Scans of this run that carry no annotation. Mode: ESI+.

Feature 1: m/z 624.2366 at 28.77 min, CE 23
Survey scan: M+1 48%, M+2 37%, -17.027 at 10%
88.978 999
93.857 706
104.075 675
116.066 694
170.946 659
196.184 710
239.095 745
501.423 743
573.756 807

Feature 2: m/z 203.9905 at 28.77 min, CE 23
88.978 225
92.076 113
112.107 118
132.023 125
194.884 118
203.991 999

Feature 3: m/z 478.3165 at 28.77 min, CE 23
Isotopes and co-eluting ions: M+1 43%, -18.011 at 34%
52.015 923
69.027 875
108.962 934
180.175 999

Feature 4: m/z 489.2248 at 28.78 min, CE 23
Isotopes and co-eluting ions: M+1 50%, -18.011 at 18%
54.984 767
55.018 729
91.038 939
95.932 769
131.982 829
287.266 793
390.916 999
455.392 853

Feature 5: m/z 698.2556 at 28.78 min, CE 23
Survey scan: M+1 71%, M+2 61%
196.808 449
239.095 690
295.103 999
369.121 824
509.598 488
630.895 511

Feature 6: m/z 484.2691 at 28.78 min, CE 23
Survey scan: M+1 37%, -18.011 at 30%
69.066 817
110.106 773
182.087 999
203.071 867
385.230 736

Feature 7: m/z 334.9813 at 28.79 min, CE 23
106.073 857
189.858 999
246.006 846
260.768 873
262.148 759

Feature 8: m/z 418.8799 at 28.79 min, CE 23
84.107 999
238.235 851
266.772 758
410.654 842

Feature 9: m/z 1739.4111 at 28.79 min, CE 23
327.909 733
350.791 764
389.841 839
429.220 780
531.554 785
590.488 724
699.352 841
974.517 809
1421.553 999

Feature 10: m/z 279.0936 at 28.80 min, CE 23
52.285 283
57.239 270
57.950 270
63.004 271
63.434 268
85.808 246
86.599 269
117.487 275
130.447 289
143.250 317
279.093 999

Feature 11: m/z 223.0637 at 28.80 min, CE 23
54.800 175
63.168 149
99.269 156
102.480 142
135.439 168
175.765 154
223.064 999

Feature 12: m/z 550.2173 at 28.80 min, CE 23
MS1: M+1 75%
65.075 999
88.978 993
182.072 909
238.174 904

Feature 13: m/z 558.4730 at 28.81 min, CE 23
63.072 930
64.977 999
76.039 897
97.963 886
165.975 821
217.797 823
272.273 816
334.132 951
414.011 853
493.069 868

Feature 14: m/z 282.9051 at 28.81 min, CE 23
51.068 968
116.838 953
162.087 999

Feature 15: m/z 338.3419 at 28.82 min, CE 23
190.082 282
226.999 307
268.708 302
293.722 290
299.726 230
338.342 999

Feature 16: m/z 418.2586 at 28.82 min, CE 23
61.893 810
112.849 839
138.012 999
189.050 922
192.206 984
318.049 828

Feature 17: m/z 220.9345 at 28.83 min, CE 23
78.038 218
90.977 999
110.018 220
150.015 214

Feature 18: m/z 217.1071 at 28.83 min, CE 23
155.070 364
217.106 999

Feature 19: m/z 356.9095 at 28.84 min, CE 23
55.964 884
67.075 907
94.919 969
115.975 999
217.110 946
285.308 902

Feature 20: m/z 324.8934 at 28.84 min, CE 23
51.020 999
76.031 960
103.868 943
171.066 948

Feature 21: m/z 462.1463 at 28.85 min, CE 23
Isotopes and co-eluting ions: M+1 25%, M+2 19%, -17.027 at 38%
53.327 886
57.888 944
76.746 918
97.583 919
103.329 977
108.617 850
165.355 971
189.727 999
373.680 899

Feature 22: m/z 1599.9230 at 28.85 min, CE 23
153.227 999
171.583 793
177.298 883
316.800 849
495.876 793
512.659 873
641.476 868
651.442 845
771.540 845
1435.312 910
1436.132 775

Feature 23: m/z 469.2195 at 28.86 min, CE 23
96.037 220
173.852 245
311.672 245
337.918 276
341.170 239
361.892 277
399.366 267
469.220 999

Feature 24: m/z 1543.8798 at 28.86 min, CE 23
151.746 778
154.695 697
162.335 738
324.233 781
393.026 841
517.955 806
543.384 791
543.786 721
922.309 716
1217.683 775
1471.208 999

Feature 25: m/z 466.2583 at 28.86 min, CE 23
66.981 915
111.129 959
140.020 927
143.050 999
215.920 960
266.216 935
272.930 915
282.124 870
328.233 859

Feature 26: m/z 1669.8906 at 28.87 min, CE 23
169.877 916
258.104 826
281.363 761
308.952 845
537.449 927
590.150 922
590.504 999
868.221 968

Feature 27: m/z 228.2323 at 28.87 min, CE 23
50.281 221
51.612 165
70.275 185
71.651 190
76.978 193
121.294 223
126.439 187
151.956 184
228.232 999

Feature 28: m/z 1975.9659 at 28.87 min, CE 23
171.911 934
197.921 792
203.070 770
218.791 874
220.865 810
737.482 830
913.922 992
1520.199 999
1765.104 956

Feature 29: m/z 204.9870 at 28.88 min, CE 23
88.978 173
204.987 999

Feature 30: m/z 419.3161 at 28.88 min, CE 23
55.188 875
55.276 852
59.031 818
60.272 999
82.423 860
82.589 922
110.287 812
145.956 843
178.467 864
238.439 793
344.577 934

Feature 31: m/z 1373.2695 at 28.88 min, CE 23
238.057 739
340.924 999
385.987 920
719.745 923
1153.411 904
1243.368 970

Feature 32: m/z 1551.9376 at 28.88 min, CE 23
220.751 899
226.244 899
243.063 827
288.292 999
850.408 872
1172.193 922

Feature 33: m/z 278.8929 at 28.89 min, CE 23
81.952 148
82.043 140
103.010 177
103.990 171
159.100 162
203.085 999
219.244 133

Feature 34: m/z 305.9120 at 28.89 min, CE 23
53.582 890
61.422 908
100.602 957
108.824 828
123.356 904
124.521 836
133.722 839
179.635 880
295.027 999

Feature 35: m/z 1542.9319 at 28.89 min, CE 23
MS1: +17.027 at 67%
197.555 939
315.033 796
397.575 722
616.742 831
813.104 891
940.304 999
1040.480 973

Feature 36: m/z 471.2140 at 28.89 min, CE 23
57.521 699
71.646 723
77.170 616
114.144 712
401.068 672
471.215 999

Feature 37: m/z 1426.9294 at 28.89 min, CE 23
382.004 848
389.020 987
401.228 935
726.202 823
842.416 999
1066.849 982
1199.897 877

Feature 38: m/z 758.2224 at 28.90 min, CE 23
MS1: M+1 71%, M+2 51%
80.948 58
149.045 67
154.159 42
166.082 43
167.056 98
167.176 42
205.803 42
221.085 144
225.043 110
239.095 165
281.051 331
295.104 60
299.062 999
341.018 92
355.070 388
357.910 43
359.028 415
415.037 460
429.089 684
503.108 515
605.839 58
663.481 43
758.221 100

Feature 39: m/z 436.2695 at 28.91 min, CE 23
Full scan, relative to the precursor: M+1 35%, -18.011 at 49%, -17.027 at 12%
54.796 433
60.626 438
61.607 513
82.768 413
91.569 448
131.117 423
202.066 999
206.366 391
310.143 360

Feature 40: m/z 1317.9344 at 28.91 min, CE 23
307.257 746
448.855 813
556.327 835
916.493 999
1053.737 879

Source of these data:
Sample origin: Homo sapiens
MS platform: Thermo Orbitrap Exploris 240
Study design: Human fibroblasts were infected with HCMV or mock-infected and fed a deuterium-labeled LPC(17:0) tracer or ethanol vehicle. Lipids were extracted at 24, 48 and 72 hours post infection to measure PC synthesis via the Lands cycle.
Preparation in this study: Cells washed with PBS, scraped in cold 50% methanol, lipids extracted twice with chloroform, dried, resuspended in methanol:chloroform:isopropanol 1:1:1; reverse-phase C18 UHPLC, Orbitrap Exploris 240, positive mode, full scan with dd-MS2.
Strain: HFF-hTERT fibroblasts
Time: 72 hours post infection
Material: cultured fibroblast cells
Treatment: HCMV infection (TB40/E-GFP)
Dataset: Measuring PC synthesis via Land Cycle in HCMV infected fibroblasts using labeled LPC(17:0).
